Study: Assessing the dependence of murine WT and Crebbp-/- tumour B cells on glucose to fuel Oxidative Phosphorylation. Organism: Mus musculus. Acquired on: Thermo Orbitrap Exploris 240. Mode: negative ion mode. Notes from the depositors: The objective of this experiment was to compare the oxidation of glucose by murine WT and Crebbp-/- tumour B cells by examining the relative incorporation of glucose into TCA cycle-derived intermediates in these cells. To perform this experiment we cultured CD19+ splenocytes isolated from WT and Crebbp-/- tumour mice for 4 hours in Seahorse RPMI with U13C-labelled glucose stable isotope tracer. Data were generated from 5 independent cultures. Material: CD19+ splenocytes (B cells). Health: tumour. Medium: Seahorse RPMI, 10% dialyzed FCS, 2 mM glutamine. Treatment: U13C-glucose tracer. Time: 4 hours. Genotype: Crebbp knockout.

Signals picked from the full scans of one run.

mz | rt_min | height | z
259.130 | 5.54 | 4.2e4 | -
165.058 | 5.56 | 1.0e5 | -
378.146 | 5.58 | 9.4e4 | -
632.256 | 5.59 | 1.4e5 | -
243.062 | 5.59 | 6.3e4 | -
209.091 | 5.59 | 4.1e4 | -
290.029 | 5.62 | 9.1e4 | -
469.012 | 5.62 | 4.7e4 | -
79.957 | 5.64 | 9.2e4 | -
195.906 | 5.64 | 5.3e4 | -
603.119 | 5.64 | 5.1e4 | -
569.968 | 5.64 | 4.7e4 | -
254.015 | 5.65 | 1.5e5 | -
165.058 | 5.65 | 1.1e5 | -
125.036 | 5.65 | 5.6e4 | -
116.929 | 5.69 | 1.6e5 | -
301.023 | 5.69 | 3.8e4 | -
408.200 | 5.70 | 1.0e5 | 1
405.190 | 5.70 | 4.5e4 | -
288.058 | 5.72 | 8.5e4 | -
379.138 | 5.72 | 6.3e4 | -
128.010 | 5.72 | 4.8e4 | -
527.133 | 5.72 | 4.7e4 | -
300.087 | 5.72 | 4.5e4 | -
449.183 | 5.72 | 4.4e4 | -
375.099 | 5.72 | 4.0e4 | -
238.095 | 5.73 | 6.2e5 | 1
301.090 | 5.73 | 3.5e5 | 1
145.053 | 5.73 | 2.5e5 | -
235.085 | 5.73 | 2.3e5 | 1
298.080 | 5.73 | 1.2e5 | 1
378.109 | 5.73 | 9.0e4 | -
146.056 | 5.73 | 5.9e4 | -
233.078 | 5.73 | 4.7e4 | -
116.072 | 5.75 | 2.0e5 | -
300.039 | 5.75 | 1.6e5 | -
237.091 | 5.75 | 9.8e4 | -
313.931 | 5.75 | 6.2e4 | -
410.099 | 5.75 | 4.7e4 | -
260.077 | 5.75 | 4.4e4 | -
235.954 | 5.78 | 1.2e5 | -
274.071 | 5.78 | 3.9e4 | -
80.917 | 5.79 | 3.4e5 | -
298.087 | 5.79 | 2.2e5 | -
272.019 | 5.79 | 1.0e5 | -
123.116 | 5.79 | 9.5e4 | -
125.125 | 5.81 | 1.8e5 | 1
399.124 | 5.81 | 6.0e4 | -
315.011 | 5.81 | 5.7e4 | -
78.919 | 5.82 | 5.7e5 | -
172.000 | 5.82 | 6.9e4 | -
317.009 | 5.82 | 6.3e4 | -
191.035 | 5.82 | 4.6e4 | -
318.021 | 5.84 | 1.5e5 | 1
335.210 | 5.86 | 7.2e4 | -
200.023 | 5.89 | 9.0e4 | -
224.763 | 5.89 | 4.9e4 | -
332.859 | 5.90 | 2.0e5 | 1
183.082 | 5.90 | 9.9e4 | -
167.054 | 5.90 | 7.5e4 | -
312.011 | 5.90 | 7.3e4 | -
194.940 | 5.90 | 6.1e4 | -
140.919 | 5.92 | 2.4e5 | -
463.127 | 5.92 | 8.7e4 | -
256.879 | 5.92 | 6.4e4 | -
254.882 | 5.93 | 7.1e5 | -
252.884 | 5.93 | 6.9e5 | -
142.917 | 5.93 | 2.5e5 | -
330.861 | 5.93 | 2.1e5 | -
421.168 | 5.93 | 1.5e5 | 1
255.882 | 5.93 | 8.0e4 | -
292.005 | 5.95 | 1.4e5 | -
253.884 | 5.95 | 7.3e4 | -
222.765 | 5.95 | 6.1e4 | -
269.961 | 5.95 | 5.6e4 | -
271.960 | 5.95 | 4.7e4 | -
270.946 | 5.96 | 5.7e5 | 1
290.007 | 5.96 | 1.7e5 | -
100.986 | 5.96 | 1.1e5 | -
156.078 | 5.96 | 6.3e4 | -
395.090 | 5.96 | 4.7e4 | -
267.962 | 5.96 | 4.2e4 | -
461.129 | 5.98 | 1.0e5 | -
166.059 | 5.98 | 6.2e4 | -
168.059 | 5.98 | 4.1e4 | -
151.061 | 6.00 | 7.4e4 | -
333.012 | 6.01 | 3.7e4 | -
80.917 | 6.04 | 8.1e5 | -
169.098 | 6.04 | 8.0e5 | -
377.142 | 6.04 | 6.1e5 | -
206.047 | 6.04 | 5.0e5 | -
308.057 | 6.06 | 5.9e4 | -
244.119 | 6.06 | 5.5e4 | -
343.092 | 6.06 | 4.7e4 | -
236.005 | 6.06 | 4.3e4 | -
165.019 | 6.07 | 3.0e5 | -
288.021 | 6.07 | 2.7e5 | -
250.037 | 6.07 | 1.7e5 | -
140.072 | 6.07 | 1.2e5 | -
303.100 | 6.07 | 7.4e4 | -
